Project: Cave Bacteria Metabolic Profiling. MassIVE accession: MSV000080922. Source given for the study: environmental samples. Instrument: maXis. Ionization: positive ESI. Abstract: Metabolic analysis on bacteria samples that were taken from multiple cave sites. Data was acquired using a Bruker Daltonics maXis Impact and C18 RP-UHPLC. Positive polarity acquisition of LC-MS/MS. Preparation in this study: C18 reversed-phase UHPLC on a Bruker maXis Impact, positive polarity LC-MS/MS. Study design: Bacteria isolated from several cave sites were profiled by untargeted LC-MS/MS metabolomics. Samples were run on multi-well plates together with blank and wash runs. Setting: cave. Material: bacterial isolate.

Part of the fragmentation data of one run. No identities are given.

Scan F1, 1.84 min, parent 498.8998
230.1129:100 244.1282:96 435.2187:89 322.1374:86 436.2238:55 158.9635:50 226.9528:41 331.1616:40 197.1268:35 391.1934:31 182.1058:29 90.9767:29 259.1001:29 384.1875:26 235.1127:26 261.1317:24 241.0749:24 284.1621:24

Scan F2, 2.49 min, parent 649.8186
314.1704:100 217.1188:60 413.1590:21 315.1733:18 235.1192:15 285.1016:15 388.1697:13 363.1760:12 221.1036:10 388.6698:9 647.2701:9 183.1488:9 266.1241:9 110.0708:9 573.3149:8 218.1219:8 215.1384:8 436.6921:7

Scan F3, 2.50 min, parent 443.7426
235.1192:100 217.1183:69 363.1775:38 110.0720:27 314.1708:26 166.0617:15 391.1717:14 266.1236:13 294.1193:13 207.1239:12 276.1088:12 236.1214:10 183.1493:10 155.0922:10 208.1083:10 273.1635:9 218.1204:8 339.2029:8

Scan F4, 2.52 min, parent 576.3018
217.1191:100 314.1714:97 235.1194:38 266.1249:37 363.1772:35 110.0715:25 155.0933:21 315.1706:15 500.2360:12 259.1349:11 249.0985:11 419.7182:10 218.1219:8 573.3135:8 183.1491:7 101.0715:7 405.7211:6 207.1241:6

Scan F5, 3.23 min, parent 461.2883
263.1402:100 360.1928:66 169.1345:29 264.1424:22 223.1570:21 197.1282:20 361.1957:19 229.1551:18 110.0724:16 183.1493:15 251.1517:15 126.0558:11 129.1027:11 178.1351:8 120.0813:8 213.1250:8 98.0602:6 215.1390:6

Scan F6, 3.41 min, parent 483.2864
215.1396:100 211.1443:33 183.1491:33 308.1968:17 409.2442:13 391.2330:13 216.1422:11 312.1912:11 294.1812:9 86.0966:8 230.1131:7 195.1138:7 126.0544:7 212.1040:6 98.0606:6 167.1191:6 169.1334:5 212.1449:5

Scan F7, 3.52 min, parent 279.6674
120.0811:100 171.1501:52 103.0544:29 182.1178:19 263.1384:16 199.1452:16 98.0591:10 121.0852:8 201.1198:8 135.1035:7 180.1013:7 155.1181:6 132.0829:6 93.0716:5 264.1503:5 166.0869:5 143.1540:5 117.1045:5

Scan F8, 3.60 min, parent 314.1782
217.1337:100 245.1278:42 120.0807:30 218.1362:16 155.0821:14 302.1490:14 127.0864:7 246.1302:6 121.0846:5

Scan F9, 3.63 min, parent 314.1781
217.1329:100 245.1278:40 120.0807:22 218.1359:15 155.0813:13 127.0854:11 302.1461:9 158.0983:7 246.1310:5 121.0844:4

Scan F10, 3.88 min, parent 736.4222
213.1237:100 257.1279:18 201.1377:12 214.1269:10 229.1345:8 200.1400:7 621.3366:7 183.1483:6 116.0704:6 211.1433:5 411.1999:5 593.3430:5 638.3480:5 197.1289:5 132.0818:4 326.2062:4

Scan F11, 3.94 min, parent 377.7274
197.1282:100 169.1331:71 296.1963:50 198.1314:14 263.1375:13 170.1359:10 294.1795:7 297.1992:5 367.2684:5 126.0546:4

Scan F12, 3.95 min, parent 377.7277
197.1285:100 169.1337:62 296.1964:51 263.1376:11 170.1368:11 198.1318:10 294.1801:9 297.1994:7 195.1136:7 367.2749:6 120.0811:6 184.1381:6 217.1319:5 171.1490:5 290.1408:5 110.0704:5 155.0793:5 229.1557:5

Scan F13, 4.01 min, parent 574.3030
229.1543:100 187.1076:54 215.1385:45 198.0870:45 217.1325:27 116.0715:24 219.1496:19 155.0811:19 230.1573:18 120.0801:18 274.1537:17 110.0707:17 245.1238:16 474.7421:16 247.1427:16 183.1501:15 317.1606:13 263.1384:12

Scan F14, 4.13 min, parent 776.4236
245.1135:100 583.3224:23 230.1138:18 725.4174:13 197.1285:12 296.1958:11 246.1167:10 455.2636:10 584.3253:9 331.1610:9 342.1816:7 707.4064:7 169.1338:7 726.4207:6 626.3489:6 395.2650:6 397.2417:5 355.1608:5

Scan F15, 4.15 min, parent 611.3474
245.1142:100 197.1288:34 296.1965:27 342.1806:18 169.1337:17 455.2646:14 583.3230:13 395.2641:12 246.1169:11 120.0814:8 195.1129:7 427.2704:7 217.1338:7 584.3267:7 492.3169:7 355.1610:6 472.2902:5 148.0602:5

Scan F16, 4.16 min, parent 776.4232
245.1136:100 583.3224:30 230.1135:19 296.1964:17 342.1817:14 197.1282:14 331.1600:14 229.1556:13 246.1160:12 725.4152:12 455.2646:10 120.0807:10 472.2897:10 584.3239:10 355.1609:10 169.1329:10 244.1297:9 707.4070:9

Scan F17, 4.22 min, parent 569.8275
245.1160:100 342.1802:70 455.2637:67 227.1019:51 185.1648:47 472.2910:44 199.1084:41 213.1594:39 171.1501:37 427.2698:34 217.1330:34 120.0809:31 358.2018:31 243.1341:27 195.1129:25 229.1531:21 132.1014:21 486.2679:19

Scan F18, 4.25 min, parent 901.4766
383.2275:100 229.1545:45 275.1367:19 627.3490:19 384.2318:17 217.1331:13 326.2058:12 344.1817:11 286.1742:11 372.1908:11 901.4785:10 701.3793:9 245.1263:9 244.1278:8 327.2101:7 230.1149:7 215.1373:6 399.2033:6

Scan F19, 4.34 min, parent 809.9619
360.1909:100 263.1382:42 361.1938:25 264.1417:7 229.1536:6 638.3489:6 197.1289:5 200.1392:5 308.1962:4 326.2047:4

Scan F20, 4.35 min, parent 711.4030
344.1805:100 227.1023:69 199.1081:46 229.1529:45 583.3195:38 455.2634:27 397.2411:26 496.3111:24 298.1741:23 230.1137:22 345.1838:21 183.1495:20 243.1338:19 326.2057:19 215.1367:19 197.1280:18 245.1240:18 229.1187:17

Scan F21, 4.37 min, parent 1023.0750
360.1905:100 361.1937:25 263.1382:23 653.3597:8 459.2572:7 340.1601:7 638.3477:6 244.1266:6 453.2448:6 229.1542:5 362.1950:5

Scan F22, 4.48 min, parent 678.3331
325.1398:100 211.1439:65 183.1488:64 353.1342:56 326.2061:31 229.1545:21 326.1432:20 258.0615:19 116.0703:14 354.1364:11 212.1449:11 450.1872:10 240.0513:10 563.2653:8 184.1518:8 327.2084:7 230.1581:5 535.2729:4

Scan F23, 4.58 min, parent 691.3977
344.1788:100 211.1445:74 583.3206:72 120.0801:64 183.1492:54 227.1006:49 199.1059:47 217.1351:41 455.2668:40 195.1112:38 126.0551:37 326.2047:37 229.1541:36 250.1180:36 363.2016:31 230.1137:27 584.3229:27 342.1797:26

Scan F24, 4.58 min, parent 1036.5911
344.1801:100 227.1026:34 583.3228:25 926.4970:22 345.1837:19 927.4982:16 531.2800:11 455.2621:10 584.3213:10 199.1073:10 342.1805:8 472.2355:7 247.1289:7 472.2924:7 638.3460:7 229.1183:7 454.2252:6 228.1043:6

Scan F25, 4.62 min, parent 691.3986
211.1433:100 250.1176:88 183.1488:76 363.2021:65 689.3460:64 326.2050:61 344.1805:38 222.1245:35 229.1537:35 573.3366:35 583.3213:31 116.0713:31 251.1227:29 120.0810:29 335.2039:29 688.3975:29 199.1079:28 212.1471:27

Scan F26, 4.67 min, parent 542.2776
213.0872:100 183.1486:96 136.0757:90 155.0807:90 229.1534:84 116.0714:70 217.1335:70 284.1587:61 312.1544:58 365.2171:51 337.2231:51 187.1062:49 475.2180:42 252.1342:40 447.2218:37 245.1292:37 233.1366:36 392.1713:35

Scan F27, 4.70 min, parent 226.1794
167.0602:100 140.0495:56 185.0702:28 95.0848:12 122.0732:12 128.9303:12 145.0244:12 141.0506:11 93.0701:11 168.0642:10 91.0561:10 154.0637:10 173.0682:10 104.9090:10 114.0351:10 223.0737:9 138.1258:9 169.0709:9

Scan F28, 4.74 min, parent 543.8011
116.0707:100 229.1544:99 233.1394:60 261.1333:40 183.1475:28 211.1430:26 358.1880:25 386.1768:25 120.0569:23 155.0820:22 213.0861:21 337.1679:19 110.0702:17 217.1330:15 230.1540:15 218.0916:15 392.1683:15 505.2505:14

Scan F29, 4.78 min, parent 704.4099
704.4095:100 252.1474:76 365.2311:61 393.2258:49 589.3451:33 607.3551:21 561.3524:19 253.1508:14 590.3475:13 394.2296:12 197.1278:12 462.2838:12 229.1564:12 366.2355:11 169.1319:10 608.3603:7 490.2796:7 245.1127:6

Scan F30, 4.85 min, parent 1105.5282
1105.5293:100 344.1798:11 1084.5481:9 244.1286:6 1103.5713:5 245.1147:5 326.2057:5 365.2183:5 583.3256:4 834.3571:4 361.2024:4 1085.5636:4 455.2325:4 211.1417:4 308.1920:4 229.1526:3 811.3279:3 200.1155:3
